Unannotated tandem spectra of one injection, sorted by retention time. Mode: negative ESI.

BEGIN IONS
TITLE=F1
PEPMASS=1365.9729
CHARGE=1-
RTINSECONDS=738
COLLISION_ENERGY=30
90.070 758
261.165 793
399.292 801
461.680 836
624.557 879
1297.941 951
1344.203 999
END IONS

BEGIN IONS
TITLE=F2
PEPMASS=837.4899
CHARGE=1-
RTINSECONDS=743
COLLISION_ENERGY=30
152.995 41
279.233 999
279.261 56
769.505 202
END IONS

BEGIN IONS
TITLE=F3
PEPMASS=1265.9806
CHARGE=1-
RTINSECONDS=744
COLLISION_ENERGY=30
245.235 814
440.467 921
612.128 933
1044.232 999
1149.759 930
END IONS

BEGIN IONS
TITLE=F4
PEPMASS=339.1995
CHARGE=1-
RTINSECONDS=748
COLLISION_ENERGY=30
52.937 14
56.959 15
57.054 15
61.988 19
62.060 13
183.012 39
308.221 18
327.061 21
339.200 999
END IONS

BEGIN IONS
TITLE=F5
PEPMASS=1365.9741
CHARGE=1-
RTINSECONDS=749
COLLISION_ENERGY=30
54.135 642
58.741 691
62.455 656
81.572 730
137.147 772
143.382 848
340.285 800
1147.348 999
END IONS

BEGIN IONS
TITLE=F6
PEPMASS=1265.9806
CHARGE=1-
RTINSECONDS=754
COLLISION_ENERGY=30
228.288 662
449.126 753
639.061 803
822.983 799
928.173 786
965.412 799
998.648 999
END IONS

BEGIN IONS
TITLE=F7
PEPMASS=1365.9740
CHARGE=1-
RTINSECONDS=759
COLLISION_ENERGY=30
54.906 547
352.898 764
437.302 734
485.900 739
510.453 999
531.657 750
599.714 883
632.653 799
817.706 845
946.881 763
END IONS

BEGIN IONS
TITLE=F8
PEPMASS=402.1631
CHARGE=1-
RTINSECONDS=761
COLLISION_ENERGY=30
99.926 445
111.107 64
116.928 123
118.899 344
118.924 385
123.898 57
135.902 324
316.797 64
366.185 349
402.163 999
END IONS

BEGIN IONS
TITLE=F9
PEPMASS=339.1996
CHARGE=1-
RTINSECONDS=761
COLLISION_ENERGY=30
61.988 34
129.975 21
168.961 19
183.012 41
224.747 19
300.908 18
339.199 999
END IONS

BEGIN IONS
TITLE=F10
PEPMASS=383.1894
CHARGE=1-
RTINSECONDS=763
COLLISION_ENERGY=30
99.926 352
115.921 319
116.928 927
126.155 52
325.186 102
349.038 69
383.189 999
END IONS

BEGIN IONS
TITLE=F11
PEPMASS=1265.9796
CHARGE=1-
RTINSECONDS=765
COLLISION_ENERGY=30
85.019 745
269.967 846
818.985 999
862.429 972
END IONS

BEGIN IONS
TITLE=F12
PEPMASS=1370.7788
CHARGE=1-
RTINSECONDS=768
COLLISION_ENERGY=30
87.009 999
417.684 732
709.304 734
789.003 943
1000.442 754
1051.527 735
1108.465 858
END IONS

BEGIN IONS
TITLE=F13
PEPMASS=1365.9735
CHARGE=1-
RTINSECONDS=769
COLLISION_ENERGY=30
95.981 999
300.933 826
311.036 850
311.953 937
527.703 938
END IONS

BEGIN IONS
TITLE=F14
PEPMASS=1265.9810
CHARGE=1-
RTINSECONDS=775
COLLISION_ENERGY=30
68.937 794
195.092 854
238.764 871
268.847 812
313.988 875
415.668 970
886.331 999
END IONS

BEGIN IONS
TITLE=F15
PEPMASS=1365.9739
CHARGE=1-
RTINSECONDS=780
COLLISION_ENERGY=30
114.042 720
314.039 668
665.171 762
1036.032 999
END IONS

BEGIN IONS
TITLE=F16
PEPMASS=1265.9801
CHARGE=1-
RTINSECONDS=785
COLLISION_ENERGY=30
124.912 699
182.879 615
390.029 712
942.911 722
1162.860 999
END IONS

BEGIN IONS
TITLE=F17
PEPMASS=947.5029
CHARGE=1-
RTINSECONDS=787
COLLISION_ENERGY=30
152.996 999
154.921 311
198.858 301
202.839 312
208.055 276
279.233 625
281.248 577
328.981 292
367.353 318
866.747 324
END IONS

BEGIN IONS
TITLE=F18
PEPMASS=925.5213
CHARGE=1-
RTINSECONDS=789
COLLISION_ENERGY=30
78.959 999
96.970 63
152.996 478
171.006 927
227.033 43
279.232 995
281.249 585
415.223 108
697.480 141
925.514 47
END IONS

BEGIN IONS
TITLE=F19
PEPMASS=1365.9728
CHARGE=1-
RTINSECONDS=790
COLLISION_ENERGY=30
50.027 556
97.970 810
226.064 696
420.780 759
433.081 819
761.100 999
767.521 807
END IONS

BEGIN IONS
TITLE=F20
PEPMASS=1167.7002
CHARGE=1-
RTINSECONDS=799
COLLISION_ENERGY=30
65.884 420
66.945 592
87.009 999
118.987 470
163.107 491
165.921 522
166.101 570
264.904 553
723.678 584
857.575 714
END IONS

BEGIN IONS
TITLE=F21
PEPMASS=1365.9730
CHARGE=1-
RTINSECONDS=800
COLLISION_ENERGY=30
81.098 652
145.869 739
343.749 838
365.827 880
379.852 762
451.709 770
700.680 931
784.613 799
964.194 999
END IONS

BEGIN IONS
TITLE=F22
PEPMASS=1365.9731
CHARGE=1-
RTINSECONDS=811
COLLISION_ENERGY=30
90.881 847
283.016 894
574.627 831
618.386 810
1251.886 999
END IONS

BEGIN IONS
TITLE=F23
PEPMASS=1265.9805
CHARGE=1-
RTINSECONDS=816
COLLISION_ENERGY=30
51.898 677
89.871 825
143.076 963
144.011 878
536.965 932
1165.438 946
1184.730 999
END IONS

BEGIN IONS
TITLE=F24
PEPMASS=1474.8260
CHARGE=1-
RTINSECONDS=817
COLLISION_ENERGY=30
53.032 636
84.994 759
219.063 818
475.540 999
1148.391 981
1419.773 994
END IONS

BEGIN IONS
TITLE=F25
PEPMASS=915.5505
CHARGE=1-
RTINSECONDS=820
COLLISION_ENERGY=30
61.988 999
192.928 112
312.736 96
363.365 106
365.443 95
396.167 106
456.368 100
583.665 91
667.851 108
905.745 100
END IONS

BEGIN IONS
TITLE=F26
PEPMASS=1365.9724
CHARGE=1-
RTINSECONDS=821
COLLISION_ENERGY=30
58.963 776
71.892 732
79.083 755
152.861 934
194.061 874
420.855 926
753.501 999
END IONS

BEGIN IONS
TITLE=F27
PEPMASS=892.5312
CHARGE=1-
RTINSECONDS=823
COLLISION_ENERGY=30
65.954 102
90.992 102
112.985 999
177.021 105
197.077 114
248.736 107
251.760 133
502.003 117
778.073 130
849.207 149
END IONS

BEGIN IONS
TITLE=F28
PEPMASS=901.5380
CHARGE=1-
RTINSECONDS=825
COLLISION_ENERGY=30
59.013 896
78.959 727
96.969 515
235.179 489
241.012 999
293.104 488
299.257 665
303.232 921
304.235 552
747.483 600
END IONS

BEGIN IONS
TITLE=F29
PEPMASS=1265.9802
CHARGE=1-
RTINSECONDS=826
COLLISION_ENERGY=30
84.097 740
128.094 919
175.959 890
220.779 980
239.940 812
251.815 801
310.959 887
681.236 983
735.104 978
1100.347 999
END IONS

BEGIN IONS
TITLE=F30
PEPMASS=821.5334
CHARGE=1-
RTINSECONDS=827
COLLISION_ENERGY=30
131.163 83
146.947 94
279.234 154
281.249 999
329.247 519
409.792 117
821.527 123
END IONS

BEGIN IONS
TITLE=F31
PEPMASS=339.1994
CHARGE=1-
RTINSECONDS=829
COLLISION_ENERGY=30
58.839 20
59.868 18
60.806 21
63.961 20
70.249 21
84.722 22
183.012 36
339.200 999
END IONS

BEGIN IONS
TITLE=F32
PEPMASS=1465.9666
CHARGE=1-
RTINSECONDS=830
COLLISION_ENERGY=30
172.120 892
390.343 784
509.264 873
580.024 978
647.114 808
1131.387 940
1168.378 999
END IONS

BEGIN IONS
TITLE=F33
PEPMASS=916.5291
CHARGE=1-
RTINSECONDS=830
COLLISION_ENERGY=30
61.988 263
78.062 107
112.129 131
112.986 999
138.978 112
191.197 125
451.822 146
469.677 120
526.786 129
END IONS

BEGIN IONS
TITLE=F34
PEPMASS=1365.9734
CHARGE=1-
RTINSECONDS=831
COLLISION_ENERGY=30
182.778 748
219.774 822
457.739 999
746.837 916
END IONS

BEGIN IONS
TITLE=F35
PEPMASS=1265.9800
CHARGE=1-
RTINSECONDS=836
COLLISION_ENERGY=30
101.068 749
165.876 833
296.922 899
318.832 844
348.769 888
420.994 881
423.139 830
465.479 824
579.293 987
1131.341 999
END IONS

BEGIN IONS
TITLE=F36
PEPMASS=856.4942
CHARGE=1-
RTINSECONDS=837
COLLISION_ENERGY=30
61.988 120
209.852 85
279.232 999
280.236 106
281.248 912
282.253 83
343.907 98
369.069 85
771.507 243
END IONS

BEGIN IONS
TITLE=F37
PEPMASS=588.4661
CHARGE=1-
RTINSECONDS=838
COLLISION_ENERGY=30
53.934 16
60.060 17
428.864 21
499.195 19
588.467 999
END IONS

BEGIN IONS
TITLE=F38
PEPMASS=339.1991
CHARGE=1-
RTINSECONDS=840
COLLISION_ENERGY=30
161.002 21
183.013 51
228.771 25
339.199 999
END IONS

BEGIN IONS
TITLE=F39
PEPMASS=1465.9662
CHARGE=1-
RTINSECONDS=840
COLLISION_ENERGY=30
102.054 677
137.111 686
148.178 667
381.319 999
409.070 701
912.041 858
END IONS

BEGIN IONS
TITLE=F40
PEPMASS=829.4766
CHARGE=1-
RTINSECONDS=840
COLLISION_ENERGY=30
75.877 78
81.037 63
188.118 69
279.233 920
281.248 999
352.223 83
594.276 85
627.964 92
657.625 105
END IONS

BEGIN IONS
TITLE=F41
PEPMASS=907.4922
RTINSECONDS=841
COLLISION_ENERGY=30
78.959 133
152.996 169
241.012 299
279.232 629
281.248 999
327.234 42
417.238 43
771.512 149
END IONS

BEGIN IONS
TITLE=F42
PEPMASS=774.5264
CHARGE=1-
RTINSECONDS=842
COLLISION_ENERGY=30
279.233 771
280.236 999
281.245 896
282.252 955
283.254 683
284.256 87
357.978 68
503.380 70
514.818 73
774.523 284
END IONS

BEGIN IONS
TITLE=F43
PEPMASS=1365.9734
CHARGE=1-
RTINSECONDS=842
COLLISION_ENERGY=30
58.761 198
59.999 190
62.671 214
75.118 215
90.828 206
91.808 999
100.515 287
106.026 241
279.843 261
301.658 226
END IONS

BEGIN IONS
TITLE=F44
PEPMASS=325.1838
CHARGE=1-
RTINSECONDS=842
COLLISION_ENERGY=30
66.728 17
70.817 16
101.783 16
113.800 19
141.040 17
183.011 28
282.609 20
325.184 999
END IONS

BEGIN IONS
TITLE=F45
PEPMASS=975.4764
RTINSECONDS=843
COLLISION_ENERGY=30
81.550 195
82.379 187
86.794 188
160.257 235
223.712 261
238.462 216
279.233 478
281.249 999
344.419 205
771.522 323
END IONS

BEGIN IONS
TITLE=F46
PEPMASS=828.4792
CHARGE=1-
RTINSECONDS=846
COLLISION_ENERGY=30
78.959 140
152.996 977
218.052 141
228.907 177
255.232 999
277.217 177
518.245 153
686.304 155
759.396 178
828.478 251
END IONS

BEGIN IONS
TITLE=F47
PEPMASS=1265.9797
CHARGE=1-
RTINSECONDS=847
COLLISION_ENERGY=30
120.084 777
182.810 799
285.932 793
359.294 844
637.892 854
819.210 996
847.428 861
857.589 999
END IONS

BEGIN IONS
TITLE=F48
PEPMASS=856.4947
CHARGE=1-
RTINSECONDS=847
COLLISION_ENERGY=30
61.988 74
198.901 64
279.232 819
280.235 87
281.248 999
307.704 64
337.093 72
521.034 80
666.360 70
771.514 138
END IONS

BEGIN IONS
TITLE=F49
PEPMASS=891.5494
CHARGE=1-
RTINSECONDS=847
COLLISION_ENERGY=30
61.988 999
152.996 100
255.232 86
279.232 224
281.247 79
317.901 55
411.928 55
435.479 54
END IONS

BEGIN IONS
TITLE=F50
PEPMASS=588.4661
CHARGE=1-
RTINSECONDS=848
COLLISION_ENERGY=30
52.051 9
80.965 11
102.990 10
105.917 10
136.083 11
257.850 11
333.211 16
369.724 12
523.012 11
588.466 999
END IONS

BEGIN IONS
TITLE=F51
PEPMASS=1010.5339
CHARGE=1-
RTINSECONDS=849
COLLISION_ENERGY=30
57.086 61
67.094 65
72.011 66
79.057 67
112.985 999
555.325 75
580.636 84
END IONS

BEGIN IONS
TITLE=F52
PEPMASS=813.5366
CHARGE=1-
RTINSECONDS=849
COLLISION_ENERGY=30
65.930 74
66.993 71
67.006 84
112.985 999
168.023 85
168.041 100
192.826 96
279.230 90
431.414 92
435.286 102
END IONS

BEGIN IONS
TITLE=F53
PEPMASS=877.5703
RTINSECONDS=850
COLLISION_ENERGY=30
91.022 749
165.041 387
223.029 956
239.060 224
279.234 736
280.236 999
281.240 350
320.135 210
328.233 220
751.216 208
END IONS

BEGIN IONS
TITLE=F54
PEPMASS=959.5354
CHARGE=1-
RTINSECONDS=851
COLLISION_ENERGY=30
61.988 999
129.975 378
144.016 77
281.094 84
282.689 82
612.311 99
END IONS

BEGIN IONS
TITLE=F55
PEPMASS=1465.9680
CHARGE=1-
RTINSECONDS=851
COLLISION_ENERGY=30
52.902 533
72.053 624
96.982 659
112.020 639
118.023 636
187.798 639
522.024 749
1219.924 999
1220.198 817
END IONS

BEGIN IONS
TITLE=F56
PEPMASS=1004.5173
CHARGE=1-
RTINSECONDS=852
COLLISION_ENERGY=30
146.961 682
174.956 999
214.956 87
366.954 89
394.962 88
487.867 92
END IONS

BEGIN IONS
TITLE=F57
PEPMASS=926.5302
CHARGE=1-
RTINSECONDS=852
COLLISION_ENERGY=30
78.959 206
90.972 78
96.960 637
96.969 999
320.034 101
374.286 113
395.358 119
END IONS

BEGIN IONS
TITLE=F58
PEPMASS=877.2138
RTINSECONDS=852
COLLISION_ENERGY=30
91.022 232
223.028 235
279.233 999
280.237 822
281.239 381
284.247 235
327.232 401
328.237 383
329.239 211
816.553 277
END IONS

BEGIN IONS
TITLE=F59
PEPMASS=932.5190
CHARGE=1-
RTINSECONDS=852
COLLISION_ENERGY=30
102.957 999
408.811 111
658.681 109
665.274 111
755.110 102
772.668 105
END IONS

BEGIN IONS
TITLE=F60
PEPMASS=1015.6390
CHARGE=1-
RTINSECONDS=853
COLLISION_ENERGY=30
57.971 54
168.040 62
168.067 72
182.901 68
186.077 999
319.151 70
447.023 81
493.552 81
501.614 84
1006.765 85
END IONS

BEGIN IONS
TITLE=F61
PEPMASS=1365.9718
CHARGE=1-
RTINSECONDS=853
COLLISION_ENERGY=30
126.171 841
192.996 988
537.676 983
588.161 997
1023.586 999
END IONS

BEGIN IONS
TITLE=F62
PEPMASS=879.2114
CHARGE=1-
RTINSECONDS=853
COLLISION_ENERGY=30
91.022 661
99.998 147
149.009 218
223.028 999
256.970 161
326.028 180
349.315 185
431.914 180
551.397 192
END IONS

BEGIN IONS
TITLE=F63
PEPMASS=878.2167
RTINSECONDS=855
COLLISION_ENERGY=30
165.040 592
223.028 929
279.233 972
280.237 999
281.239 563
284.247 306
327.235 549
328.235 676
329.239 513
817.542 789
END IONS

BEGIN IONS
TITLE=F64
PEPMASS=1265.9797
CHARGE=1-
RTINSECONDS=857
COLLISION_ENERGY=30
116.971 717
182.935 999
240.017 798
293.338 845
318.314 826
431.651 967
END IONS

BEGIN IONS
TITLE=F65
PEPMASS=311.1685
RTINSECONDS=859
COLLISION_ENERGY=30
183.012 91
260.004 21
311.169 999
END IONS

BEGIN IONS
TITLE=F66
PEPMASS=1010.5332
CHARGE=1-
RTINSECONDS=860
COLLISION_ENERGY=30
105.119 43
112.986 999
154.964 46
180.973 71
188.954 49
538.964 43
730.635 54
871.512 49
885.825 62
END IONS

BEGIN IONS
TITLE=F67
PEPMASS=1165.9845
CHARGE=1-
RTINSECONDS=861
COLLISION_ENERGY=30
50.014 831
105.054 835
530.107 960
603.237 999
END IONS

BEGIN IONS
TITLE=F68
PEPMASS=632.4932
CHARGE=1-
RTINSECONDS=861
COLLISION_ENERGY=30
62.014 44
92.025 49
364.253 470
406.264 99
425.902 52
473.118 62
547.006 58
595.212 55
632.494 999
END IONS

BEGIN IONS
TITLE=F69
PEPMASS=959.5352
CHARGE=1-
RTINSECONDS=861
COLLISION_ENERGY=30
61.988 999
128.960 84
129.976 419
173.036 78
297.043 78
364.333 74
424.950 84
497.867 67
501.586 76
773.838 93
END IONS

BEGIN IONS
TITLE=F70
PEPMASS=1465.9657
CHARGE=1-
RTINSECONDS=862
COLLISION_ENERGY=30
53.850 666
54.258 660
57.468 613
69.405 799
78.624 790
95.759 766
131.960 899
332.691 835
945.658 999
END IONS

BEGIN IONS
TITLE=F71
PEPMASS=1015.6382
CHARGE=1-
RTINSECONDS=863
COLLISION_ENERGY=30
58.927 81
81.933 59
159.198 75
168.065 102
186.077 999
188.839 77
448.907 74
513.045 83
END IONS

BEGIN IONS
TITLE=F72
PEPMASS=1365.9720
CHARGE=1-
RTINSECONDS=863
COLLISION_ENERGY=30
75.920 709
412.227 819
542.589 721
874.859 895
880.006 999
1194.605 976
END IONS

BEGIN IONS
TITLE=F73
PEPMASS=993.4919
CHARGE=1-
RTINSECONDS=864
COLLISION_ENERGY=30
51.928 155
83.110 182
112.035 219
152.996 370
241.013 383
255.233 999
303.232 360
591.688 231
857.513 361
END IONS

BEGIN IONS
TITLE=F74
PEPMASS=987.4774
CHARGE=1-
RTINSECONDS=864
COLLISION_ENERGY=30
150.125 221
180.923 258
236.948 327
239.127 214
239.153 245
371.006 440
393.429 276
417.010 999
END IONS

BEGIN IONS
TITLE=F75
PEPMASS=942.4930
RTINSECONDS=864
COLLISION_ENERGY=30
112.986 999
241.012 90
255.233 133
303.234 45
857.511 100
END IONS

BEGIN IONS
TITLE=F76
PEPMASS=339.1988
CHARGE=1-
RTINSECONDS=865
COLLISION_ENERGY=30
183.012 64
264.737 29
330.800 26
339.199 999
END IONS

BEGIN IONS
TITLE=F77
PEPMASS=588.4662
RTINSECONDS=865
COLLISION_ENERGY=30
87.080 27
198.977 21
289.118 23
322.866 24
366.677 24
588.468 999
END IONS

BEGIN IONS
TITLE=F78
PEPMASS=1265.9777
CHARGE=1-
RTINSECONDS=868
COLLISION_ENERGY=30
55.382 184
62.847 178
70.496 231
71.403 219
90.263 186
91.807 999
104.369 189
307.806 210
472.636 211
897.225 261
END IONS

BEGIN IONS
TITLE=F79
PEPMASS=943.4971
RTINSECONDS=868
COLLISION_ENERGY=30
109.104 41
112.986 999
152.996 65
241.011 114
255.233 112
303.235 90
END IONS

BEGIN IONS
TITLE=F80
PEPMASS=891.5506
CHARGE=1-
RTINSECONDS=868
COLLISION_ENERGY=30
61.988 999
150.813 43
187.920 46
385.472 52
614.744 59
619.874 47
672.027 60
END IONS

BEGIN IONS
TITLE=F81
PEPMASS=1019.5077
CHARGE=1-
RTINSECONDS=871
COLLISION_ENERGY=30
71.067 474
92.068 498
219.176 526
241.012 833
281.251 624
294.186 527
303.232 897
444.953 671
650.437 604
883.544 999
END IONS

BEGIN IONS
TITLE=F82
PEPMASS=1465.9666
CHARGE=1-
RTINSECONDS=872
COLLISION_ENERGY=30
125.891 777
158.822 781
180.825 797
228.793 789
254.803 840
410.708 862
462.372 895
761.003 917
790.691 873
917.432 999
END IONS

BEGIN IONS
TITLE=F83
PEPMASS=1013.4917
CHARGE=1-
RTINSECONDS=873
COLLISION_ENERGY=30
120.092 400
180.922 977
236.949 641
244.310 435
371.008 526
417.010 999
496.384 430
597.698 477
744.979 475
END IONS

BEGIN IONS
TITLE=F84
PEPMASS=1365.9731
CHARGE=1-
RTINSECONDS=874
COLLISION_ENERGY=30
107.947 755
284.925 935
697.611 979
927.349 999
END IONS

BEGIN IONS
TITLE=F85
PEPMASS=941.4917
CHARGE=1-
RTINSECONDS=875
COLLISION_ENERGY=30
78.959 216
215.030 210
241.012 514
255.232 319
281.249 840
297.040 272
303.232 352
304.281 232
857.513 302
883.532 999
END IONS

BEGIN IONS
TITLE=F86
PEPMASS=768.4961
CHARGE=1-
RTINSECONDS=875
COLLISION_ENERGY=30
50.540 656
78.197 732
140.012 999
283.102 909
520.086 960
END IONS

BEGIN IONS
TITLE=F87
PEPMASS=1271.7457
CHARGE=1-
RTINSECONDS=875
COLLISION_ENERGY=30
64.951 505
71.014 643
71.978 515
113.025 999
191.964 614
244.809 659
430.491 702
921.140 784
1061.404 731
END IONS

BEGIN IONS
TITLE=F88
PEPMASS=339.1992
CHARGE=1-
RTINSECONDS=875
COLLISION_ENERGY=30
55.924 24
59.929 17
67.083 19
183.012 91
289.054 24
315.936 24
339.200 999
END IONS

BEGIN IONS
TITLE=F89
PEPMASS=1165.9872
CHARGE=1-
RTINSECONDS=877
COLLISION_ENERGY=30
70.059 673
100.096 684
138.895 652
175.101 710
290.925 837
311.113 796
557.633 871
607.303 904
1147.195 999
END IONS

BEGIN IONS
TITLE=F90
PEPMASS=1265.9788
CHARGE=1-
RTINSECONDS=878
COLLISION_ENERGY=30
187.372 818
932.952 970
955.874 999
END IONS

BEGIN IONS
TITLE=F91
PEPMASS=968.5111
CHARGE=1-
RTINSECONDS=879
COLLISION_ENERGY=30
78.959 308
152.996 244
166.878 167
223.001 256
241.011 700
281.249 999
303.232 638
614.235 161
709.653 197
883.523 913
END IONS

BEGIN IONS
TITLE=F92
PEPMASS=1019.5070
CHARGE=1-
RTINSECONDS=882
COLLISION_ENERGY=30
241.011 999
281.246 553
294.987 301
303.232 283
324.333 282
325.769 332
501.085 318
550.067 293
869.927 325
883.522 425
END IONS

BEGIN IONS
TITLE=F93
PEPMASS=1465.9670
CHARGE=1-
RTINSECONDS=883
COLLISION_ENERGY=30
60.942 539
122.954 615
419.392 699
448.241 739
658.359 873
1289.330 939
1387.617 999
END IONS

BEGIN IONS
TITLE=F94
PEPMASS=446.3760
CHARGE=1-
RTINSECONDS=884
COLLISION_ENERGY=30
163.077 92
314.937 24
342.947 30
446.376 999
END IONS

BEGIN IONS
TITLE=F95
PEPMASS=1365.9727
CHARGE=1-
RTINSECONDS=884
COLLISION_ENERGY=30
50.500 721
54.469 720
55.820 756
59.797 946
67.228 984
157.155 942
245.994 999
259.358 970
420.369 995
END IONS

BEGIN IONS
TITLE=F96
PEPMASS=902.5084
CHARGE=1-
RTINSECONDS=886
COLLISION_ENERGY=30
78.959 299
103.877 176
241.011 227
255.233 999
256.236 301
262.126 185
279.233 776
280.237 329
305.249 350
834.520 914
END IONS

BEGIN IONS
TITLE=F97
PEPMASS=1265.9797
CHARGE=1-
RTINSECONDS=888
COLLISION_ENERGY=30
174.796 639
356.086 662
382.897 618
402.127 854
449.447 640
518.602 761
642.255 760
899.441 724
921.156 955
1060.936 999
END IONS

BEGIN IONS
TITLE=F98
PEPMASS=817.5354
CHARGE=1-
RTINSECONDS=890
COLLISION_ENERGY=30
61.988 999
63.026 60
86.986 56
160.826 52
198.059 58
581.610 66
END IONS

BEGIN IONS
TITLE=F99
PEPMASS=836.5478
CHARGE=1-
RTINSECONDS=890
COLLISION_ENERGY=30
78.959 171
152.996 141
241.217 999
255.233 502
256.236 638
279.234 416
280.236 492
283.242 215
327.234 848
776.521 481
END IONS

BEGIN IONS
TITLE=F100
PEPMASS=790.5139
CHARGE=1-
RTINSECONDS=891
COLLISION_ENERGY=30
67.901 66
101.044 55
132.044 68
187.181 65
198.202 58
253.217 567
279.233 999
598.923 70
624.472 70
740.521 131
END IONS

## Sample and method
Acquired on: Thermo Q Exactive Orbitrap
Preparation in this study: Heart tissue (15 mg) extracted with 90% isopropanol, dried, reconstituted in acetonitrile/isopropanol/water with Splash Lipidomix standards. C18 reversed-phase UHPLC, Q Exactive Orbitrap, data-dependent MS/MS, positive and negative mode in separate runs.
Method: negative mode
Run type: pooled QC
Sample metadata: sample source: Heart; chromatography: Reversed phase; Imtakt Cadenza CD-C18 (150 x 2.1mm, 3um); treatment: Control Diet
Project: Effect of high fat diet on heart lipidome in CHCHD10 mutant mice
